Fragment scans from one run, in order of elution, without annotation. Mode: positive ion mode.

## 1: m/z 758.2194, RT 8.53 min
# mz, Int.
758.2218, 100
281.0513, 17
503.1089, 12
429.0899, 8
341.0188, 8
355.0704, 5
415.0377, 5
221.0846, 3
147.0654, 2
207.0325, 2
326.9663, 2
295.1027, 1
266.9991, 1

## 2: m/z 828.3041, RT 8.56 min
# mz, Int.
828.2991, 100
88.1138, 37
646.4665, 4
408.1971, 3
793.6656, 3
243.0778, 2
351.1428, 2
407.2040, 2
352.1445, 2
768.4862, 2
724.6583, 2

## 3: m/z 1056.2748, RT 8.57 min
# mz, Int.
1056.2742, 100
371.1011, 18
355.0701, 15
445.1196, 12
429.0897, 8
341.0182, 5
281.0520, 4
519.1378, 3
503.1082, 2
267.0006, 2
297.0822, 1
415.0333, 1

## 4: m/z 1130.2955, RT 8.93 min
# mz, Int.
1130.2968, 100
371.1028, 14
355.0700, 12
445.1190, 11
429.0888, 7
341.0192, 4
281.0517, 3
519.1407, 2
503.1098, 2
266.9996, 1
297.0814, 1

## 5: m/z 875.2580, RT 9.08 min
# mz, Int.
875.2664, 100
59.0630, 5
680.6426, 4
815.6588, 3
815.1051, 3
840.5067, 2
824.5187, 2
812.4775, 2
750.4728, 2
680.5958, 2
547.3401, 2
824.4842, 1
815.0091, 1
815.3626, 1

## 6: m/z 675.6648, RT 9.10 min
# mz, Int.
640.6284, 100
360.3528, 20
675.6655, 10

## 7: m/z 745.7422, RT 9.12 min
# mz, Int.
745.7402, 100
88.1138, 39
88.0781, 4
685.4346, 4
685.6307, 3
743.3292, 2
667.4769, 2

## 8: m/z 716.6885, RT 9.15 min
# mz, Int.
716.6912, 100
59.0627, 25
714.4097, 1
609.2524, 1

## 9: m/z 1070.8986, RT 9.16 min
# mz, Int.
680.6202, 100
413.2666, 88
1070.8973, 81

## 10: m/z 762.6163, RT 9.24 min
# mz, Int.
680.6203, 100
184.0731, 13
702.6013, 6

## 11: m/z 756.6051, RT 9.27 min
# mz, Int.
756.6085, 100
696.5842, 33
337.2423, 19
397.2950, 3
416.3142, 1
100.1123, 1

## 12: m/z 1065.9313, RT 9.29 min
# mz, Int.
391.2852, 100
640.6277, 77
1065.9438, 61
675.6660, 27
279.1542, 16
681.6505, 8
360.3520, 7
149.0215, 6
658.6382, 5
640.6622, 4

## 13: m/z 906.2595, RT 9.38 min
# mz, Int.
906.2576, 100
429.0867, 19
355.0699, 11
341.0183, 5
281.0514, 4
221.0842, 3
503.1054, 2
415.0369, 1
889.2325, 1
295.1023, 1
207.0329, 1
266.9998, 1
400.9839, 1
903.3665, 1

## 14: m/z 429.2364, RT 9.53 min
# mz, Int.
429.2386, 100
102.1281, 7
88.1144, 7
368.9814, 6
103.1311, 4
309.1930, 3
325.0072, 3
309.0466, 3
324.9345, 2
368.9303, 2
369.0870, 2
369.1313, 2
341.0222, 2
339.8622, 2

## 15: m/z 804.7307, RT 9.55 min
# mz, Int.
414.2700, 100
413.2663, 95
744.6267, 7

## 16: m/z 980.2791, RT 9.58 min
# mz, Int.
980.2767, 100
963.7246, 19
429.0878, 12
503.1042, 10
281.0510, 8
355.0694, 7
341.0184, 4
221.0844, 3
415.0356, 2
963.2515, 2
655.4919, 2
295.1022, 1
291.2308, 1
207.0327, 1

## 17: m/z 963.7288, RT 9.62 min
# mz, Int.
963.7291, 100
655.4927, 12
291.2320, 10
347.2586, 3
945.7170, 1
329.2469, 1
945.7427, 1

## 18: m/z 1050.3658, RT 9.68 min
# mz, Int.
1050.3563, 100
88.1133, 21
1015.8475, 10
937.5654, 7
999.8192, 5
999.7925, 3
965.3731, 2
937.5239, 2
963.7337, 2
997.6091, 1
969.4976, 1
997.6514, 1

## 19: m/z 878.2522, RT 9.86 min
# mz, Int.
355.0712, 100
371.1014, 90
878.2542, 88
429.0869, 42
281.0531, 40
445.1187, 38
341.0195, 34
266.9988, 21
223.0646, 15
372.1050, 12
297.0842, 11
503.1162, 9
207.0320, 8
356.0732, 8

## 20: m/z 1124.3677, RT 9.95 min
# mz, Int.
1124.3706, 100
88.1131, 14
1064.4346, 4
1064.4852, 4
1064.6096, 4
1064.6898, 3
1059.7659, 3
1028.6071, 3
1062.9155, 2
1046.7054, 2
1106.8616, 1
1064.7271, 1
1106.5491, 1
1104.6953, 1

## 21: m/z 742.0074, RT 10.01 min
# mz, Int.
742.0071, 100
577.8492, 30
659.9304, 11

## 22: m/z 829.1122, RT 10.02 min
# mz, Int.
829.1132, 100
742.0123, 41
88.1135, 20
659.9335, 5
577.8596, 5
810.8246, 3

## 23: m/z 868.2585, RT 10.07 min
# mz, Int.
868.2531, 100
563.7935, 26
564.8016, 25
611.8808, 17
565.8019, 11
612.8807, 11
613.8935, 4
610.8672, 2
791.5441, 2
562.7863, 1
803.5708, 1
595.8517, 1
803.4677, 1
579.8422, 1

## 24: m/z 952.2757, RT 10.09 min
# mz, Int.
952.2742, 100
355.0709, 81
371.1028, 68
429.0899, 37
445.1212, 37
281.0513, 27
341.0175, 24
845.5434, 13
266.9976, 13
297.0842, 9
372.0989, 9
503.1100, 8
621.2943, 8
519.1336, 7

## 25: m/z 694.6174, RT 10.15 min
# mz, Int.
579.5341, 100
694.6111, 11

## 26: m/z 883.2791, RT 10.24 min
# mz, Int.
883.2716, 100
580.8243, 25
579.8294, 16
578.8194, 13
611.8864, 10
579.8047, 7
613.9081, 6
612.8701, 6
611.8684, 4
610.8749, 4
776.5322, 3
823.4024, 3
581.8461, 2
581.8138, 2

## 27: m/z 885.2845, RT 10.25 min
# mz, Int.
885.2889, 100
580.8255, 32
581.8356, 25
612.8857, 13
613.8876, 7
579.8166, 4
582.8442, 3
612.8520, 3
825.6332, 2
784.6238, 2
583.8361, 1

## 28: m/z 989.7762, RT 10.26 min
# mz, Int.
989.7804, 100
908.2758, 50
908.5204, 47
954.6100, 38
355.0691, 32
371.1100, 32
907.2881, 26
905.2517, 22
894.5099, 20
445.1124, 19
267.0026, 17
281.0512, 17
446.1097, 16
922.2728, 15

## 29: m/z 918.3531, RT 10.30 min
# mz, Int.
918.3508, 100
613.8918, 80
614.8966, 11
612.8857, 11

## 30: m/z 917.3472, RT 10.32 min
# mz, Int.
917.3445, 100
612.8854, 66
613.8924, 44
611.8793, 7
614.8954, 4

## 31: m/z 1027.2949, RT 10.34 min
# mz, Int.
1027.2898, 100
355.0687, 37
371.1017, 36
921.2950, 21
445.1238, 20
429.0883, 18
281.0496, 13
341.0170, 12
372.1069, 11
356.0719, 10
446.1192, 10
430.0841, 8
519.1407, 7
373.0972, 7

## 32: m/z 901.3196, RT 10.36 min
# mz, Int.
901.3191, 100
613.8912, 38
596.8542, 35
612.8841, 19
597.8577, 18
898.4469, 4
614.8955, 3
602.5206, 2
601.5179, 2
614.8726, 2

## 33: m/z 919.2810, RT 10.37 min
# mz, Int.
614.8956, 100
613.8921, 68
615.8995, 9
612.8860, 6

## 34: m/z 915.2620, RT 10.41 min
# mz, Int.
611.8794, 100
610.8729, 98
612.8854, 74
613.8922, 35
609.8680, 15
614.8963, 5

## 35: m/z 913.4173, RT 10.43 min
# mz, Int.
609.8679, 100
608.8615, 89
610.8741, 87
611.8801, 61
612.8864, 39
613.8910, 18
607.8534, 10

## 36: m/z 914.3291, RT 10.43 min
# mz, Int.
914.3262, 100
610.8734, 54
609.8666, 47
611.8793, 42
612.8864, 25
613.8910, 11
608.8613, 6

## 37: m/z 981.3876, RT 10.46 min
# mz, Int.
923.3052, 100
981.3804, 68
964.7440, 18
964.7130, 16
922.3095, 14
88.1124, 10
921.3112, 7
921.2899, 6

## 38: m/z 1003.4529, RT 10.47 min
# mz, Int.
1003.4504, 100
921.2988, 61
918.2788, 14
102.1297, 13
959.2778, 3

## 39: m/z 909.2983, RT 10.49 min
# mz, Int.
909.2993, 100
606.8507, 15
605.8433, 13
604.8359, 13
607.8536, 12
608.8583, 10
609.8683, 7
610.8715, 5
579.5356, 4
611.8907, 4
612.8918, 2
580.5401, 2
603.8382, 2
613.8812, 1

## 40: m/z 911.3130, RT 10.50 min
# mz, Int.
911.3071, 100
607.8547, 17
608.8579, 16
606.8499, 15
609.8694, 12
610.8736, 10
611.8772, 7
612.8860, 4
613.8925, 2
832.5358, 1
829.7162, 1
610.9356, 1

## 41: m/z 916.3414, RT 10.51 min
# mz, Int.
916.3403, 100
611.8792, 41
612.8857, 39
613.8897, 15
610.8743, 4

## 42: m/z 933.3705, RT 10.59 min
# mz, Int.
933.3710, 100
628.9129, 37
629.9194, 21
612.8878, 16
613.8928, 12
627.9081, 3
614.9091, 3
645.9487, 2
897.4108, 2

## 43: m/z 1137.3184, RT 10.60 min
# mz, Int.
1137.3204, 100
371.1032, 48
355.0701, 47
445.1205, 35
429.0894, 31
281.0537, 15
341.0144, 13
503.1090, 10
266.9995, 6
446.1181, 5
519.1475, 5
372.1032, 5
430.0870, 4
297.0919, 3

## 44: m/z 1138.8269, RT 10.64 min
# mz, Int.
1138.8198, 100
371.1013, 22
355.0709, 19
429.0893, 12
445.1223, 12
372.1018, 8
356.0730, 8
430.0866, 7
341.0174, 7
281.0515, 6
446.1200, 4
357.0710, 4
373.1007, 4
503.1086, 4

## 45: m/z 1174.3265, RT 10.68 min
# mz, Int.
1174.3306, 100
371.1018, 45
355.0703, 44
445.1213, 28
429.0895, 26
341.0186, 14
281.0508, 12
503.1069, 8
266.9991, 6
519.1365, 5
372.1017, 4
356.0716, 4
446.1195, 3
297.0830, 3

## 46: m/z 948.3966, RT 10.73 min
# mz, Int.
948.3964, 100
643.9349, 23
644.9413, 18
612.8865, 10
611.8793, 10
645.9471, 6
613.8885, 5
100.1132, 4
646.9527, 1

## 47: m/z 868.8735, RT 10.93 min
# mz, Int.
581.5409, 100
580.5378, 92
579.5346, 29

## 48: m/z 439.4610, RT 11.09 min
# mz, Int.
88.1133, 100
439.4614, 98
352.3594, 17
338.2044, 11
102.1298, 11
422.3630, 8
422.3419, 7
379.2375, 6
404.3268, 6
89.1150, 6
379.1895, 6
386.3134, 5
352.2358, 4

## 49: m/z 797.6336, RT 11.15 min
# mz, Int.
737.5734, 100
369.3523, 85
369.2324, 17
309.2098, 8

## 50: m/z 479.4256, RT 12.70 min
# mz, Int.
88.1133, 100
89.1163, 23

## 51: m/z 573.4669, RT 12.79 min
# mz, Int.
573.4672, 100
59.0630, 18
453.1849, 8
415.2713, 7
413.2575, 6
513.2112, 5
414.2695, 5
88.1121, 2

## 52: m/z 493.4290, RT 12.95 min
# mz, Int.
102.1285, 100
103.1316, 28

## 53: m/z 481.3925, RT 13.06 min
# mz, Int.
481.3991, 100
88.1131, 59
89.1162, 33
413.2635, 19
90.1197, 5
257.0027, 5
132.1360, 5
373.9697, 4
361.0551, 3
421.2004, 3

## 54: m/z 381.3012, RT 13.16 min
# mz, Int.
381.2986, 100
260.9568, 17
102.1286, 16
280.0956, 12
88.1141, 10
103.1327, 8
320.9482, 5
321.0069, 5
279.0969, 4
362.9972, 3
321.1590, 2
320.9236, 2
321.0513, 2
216.9815, 2

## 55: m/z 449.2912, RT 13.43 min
# mz, Int.
449.2876, 100
59.0631, 85

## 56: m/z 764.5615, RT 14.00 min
# mz, Int.
579.5354, 100
102.1283, 68
184.0743, 4

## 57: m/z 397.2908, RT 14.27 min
# mz, Int.
397.2942, 100
336.9697, 19
276.9485, 15
338.9673, 9
173.0413, 8
339.1568, 8
285.1697, 8
88.1131, 6
258.9389, 6
155.0331, 5
256.9678, 5
337.0038, 4
232.9530, 4
102.1300, 4

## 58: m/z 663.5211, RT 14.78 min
# mz, Int.
607.3920, 100
495.2664, 91
551.3289, 80
576.4194, 37
439.2039, 26
562.4001, 25
383.1413, 11
102.1283, 7
88.1130, 5

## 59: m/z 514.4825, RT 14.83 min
# mz, Int.
88.1131, 100
514.4836, 74
413.2661, 63
497.3927, 7
102.1297, 5

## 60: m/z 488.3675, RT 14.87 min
# mz, Int.
471.3320, 100
359.2083, 39
277.2147, 14
88.1138, 12
133.0882, 9
165.0924, 8
233.1900, 8
121.0668, 7
428.1899, 6
89.0617, 5

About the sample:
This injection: run type: standard; material: lipid standards
Project: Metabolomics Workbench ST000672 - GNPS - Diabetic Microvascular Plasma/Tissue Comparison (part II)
